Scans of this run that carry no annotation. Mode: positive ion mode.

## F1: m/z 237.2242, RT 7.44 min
219.2154|1.000
237.2209|0.685
123.1155|0.465
178.9108|0.278
113.9902|0.251
109.0953|0.246
121.1099|0.246
220.2155|0.246
138.1374|0.241
133.0876|0.225
180.9342|0.219
164.8453|0.214
137.1311|0.208
149.1357|0.187

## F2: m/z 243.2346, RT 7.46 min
198.1279|1.000
143.1097|0.773
207.2163|0.720
159.1437|0.680
147.1181|0.667
202.1964|0.640
189.1173|0.627
199.1320|0.627
225.1677|0.627
103.0797|0.613
239.1360|0.613
207.1705|0.547
227.1280|0.533
111.0790|0.493

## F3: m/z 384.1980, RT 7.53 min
384.1925|1.000
272.0658|0.100
368.3890|0.064
342.1766|0.042
338.3429|0.039
310.1439|0.026
350.3795|0.026
350.6925|0.025
345.1059|0.024
293.1567|0.023
227.2209|0.022
273.0693|0.022
337.1772|0.022
217.0066|0.021

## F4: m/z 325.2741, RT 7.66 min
325.2702|1.000
285.1453|0.146
93.0036|0.091
314.0674|0.086
157.0167|0.082
311.2907|0.074
213.0057|0.072
243.2185|0.062
305.1624|0.062
307.2310|0.050
323.1828|0.042
323.0933|0.027
310.3014|0.025

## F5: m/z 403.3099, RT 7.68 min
171.1389|1.000
239.1114|0.323
172.1364|0.248
401.7451|0.221
143.0645|0.173
319.1896|0.168
133.0853|0.164
137.0076|0.159
279.0898|0.159
401.3663|0.159
129.1499|0.146
264.9570|0.142
329.3301|0.119
283.2578|0.115

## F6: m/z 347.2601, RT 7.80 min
347.2570|1.000
197.1177|0.167
295.6801|0.167
138.1232|0.152
345.0687|0.143
345.1205|0.143
327.2887|0.140
123.1176|0.135
205.0930|0.129
255.2288|0.108
340.1473|0.102
291.1666|0.099
235.0601|0.096
305.1694|0.094

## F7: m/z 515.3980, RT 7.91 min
515.3904|1.000
158.8550|0.033
361.2395|0.031
257.2414|0.030
437.7939|0.029
175.0348|0.029
276.2608|0.029
495.3889|0.028
499.3302|0.026
512.1301|0.026
328.7090|0.025
354.2457|0.025
405.3751|0.025
372.2500|0.025

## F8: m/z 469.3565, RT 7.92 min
467.3487|1.000
213.1133|0.707
280.8145|0.707
136.9330|0.683
413.1980|0.659
115.0380|0.647
220.0988|0.634
209.1257|0.610
451.3643|0.598
393.8302|0.573
444.4693|0.549
458.1164|0.549
339.2928|0.525
450.3459|0.525

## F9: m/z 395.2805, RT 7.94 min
323.1505|1.000
393.2101|1.000
273.0317|0.938
376.2191|0.828
313.1757|0.797
185.0043|0.766
361.7804|0.735
393.3467|0.735
155.0049|0.688
331.1739|0.672
169.0338|0.656
277.0617|0.625
348.1365|0.625
143.1072|0.609

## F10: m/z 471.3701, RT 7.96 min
469.3922|1.000
372.8489|0.789
185.0990|0.776
448.7968|0.776
262.9842|0.750
221.1450|0.684
283.2742|0.671
137.1309|0.645
260.1742|0.645
385.9861|0.632
469.3346|0.619
188.1267|0.579
319.0458|0.579
215.0203|0.566

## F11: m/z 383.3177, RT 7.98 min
383.3128|1.000
338.3371|0.153
381.2963|0.107
341.1887|0.059
184.1716|0.050
245.1717|0.049
207.0472|0.048
274.0424|0.048
362.9096|0.047
180.1079|0.045
276.1187|0.045
360.1208|0.045
154.9885|0.044
135.0023|0.043

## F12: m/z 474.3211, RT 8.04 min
471.3629|1.000
455.3684|0.973
217.1440|0.578
284.2064|0.514
387.1995|0.495
137.0145|0.440
243.1658|0.440
314.2734|0.440
463.8036|0.440
472.3663|0.440
332.2872|0.431
161.1357|0.413
270.9641|0.385
251.2038|0.367

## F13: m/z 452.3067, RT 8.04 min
452.3012|1.000
169.0908|0.123
311.2173|0.123
147.1204|0.120
441.3531|0.120
419.3415|0.109
444.5406|0.097
449.8223|0.097
172.1687|0.095
201.1629|0.093
381.2699|0.093
450.3121|0.088
449.3311|0.079
248.1660|0.076

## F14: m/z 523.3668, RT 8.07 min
521.3445|1.000
520.3890|0.683
323.2255|0.496
245.1390|0.472
270.2501|0.415
283.2808|0.415
476.3241|0.390
125.0951|0.382
472.5402|0.382
341.1352|0.374
433.3244|0.358
440.2078|0.358
519.3578|0.358
520.9178|0.358

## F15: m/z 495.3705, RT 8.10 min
495.3641|1.000
493.2993|0.092
493.8155|0.049
196.1436|0.045
377.6718|0.043
135.0021|0.042
295.2045|0.042
294.1727|0.041
306.7009|0.040
239.2403|0.038
245.1340|0.038
390.3226|0.038
400.1147|0.038
310.2838|0.036

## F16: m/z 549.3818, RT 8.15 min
547.3669|1.000
311.2985|0.952
502.5994|0.706
367.7749|0.682
529.5570|0.682
479.3181|0.659
194.1033|0.635
463.3022|0.623
263.1168|0.612
453.2986|0.612
516.3046|0.612
161.1282|0.576
524.0527|0.576
239.0835|0.541

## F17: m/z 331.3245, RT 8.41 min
141.1616|1.000
113.1333|0.765
130.0786|0.718
155.1767|0.553
197.0840|0.541
198.2312|0.530
159.1134|0.518
111.1145|0.471
127.1514|0.459
313.2707|0.412
329.0876|0.412
329.1562|0.412
202.1621|0.388
269.9394|0.388

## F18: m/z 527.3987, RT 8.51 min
524.3604|1.000
524.8638|0.880
525.3581|0.714
267.2580|0.287
525.8527|0.266
525.8846|0.266
349.3438|0.260
524.7579|0.250
312.2989|0.234
340.2421|0.234
525.2643|0.234
276.9023|0.229
227.1964|0.224
402.1390|0.224

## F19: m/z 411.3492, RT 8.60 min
396.4169|1.000
323.7910|0.944
260.9387|0.926
341.1902|0.870
353.0064|0.815
272.7520|0.759
210.8124|0.740
257.1589|0.740
300.9078|0.740
325.1891|0.740
374.8150|0.740
310.0242|0.722
338.2776|0.703
393.3439|0.703

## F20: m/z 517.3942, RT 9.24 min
135.0025|1.000
233.1118|0.961
515.3640|0.856
315.0040|0.731
265.1735|0.577
234.1275|0.452
411.9200|0.432
247.0038|0.423
270.9636|0.423
477.3107|0.423
207.8007|0.404
381.2983|0.356
509.7360|0.356
515.1151|0.356

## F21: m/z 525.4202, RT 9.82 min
295.3004|1.000
355.0926|0.929
522.3362|0.929
312.0076|0.894
521.4042|0.875
273.8512|0.768
523.8520|0.768
262.1426|0.751
446.7755|0.751
451.3665|0.732
359.4449|0.714
522.5989|0.714
163.9622|0.697
320.8614|0.625

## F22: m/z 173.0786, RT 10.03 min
173.0773|1.000
84.1087|0.364
117.0551|0.343
98.0959|0.143

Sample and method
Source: Homo sapiens
Acquired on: maXis
Study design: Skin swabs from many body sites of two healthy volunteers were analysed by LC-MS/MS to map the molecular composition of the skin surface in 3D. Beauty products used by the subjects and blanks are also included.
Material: skin swab
Clinical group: healthy
Extract: ethanol-water (1:1)
Method: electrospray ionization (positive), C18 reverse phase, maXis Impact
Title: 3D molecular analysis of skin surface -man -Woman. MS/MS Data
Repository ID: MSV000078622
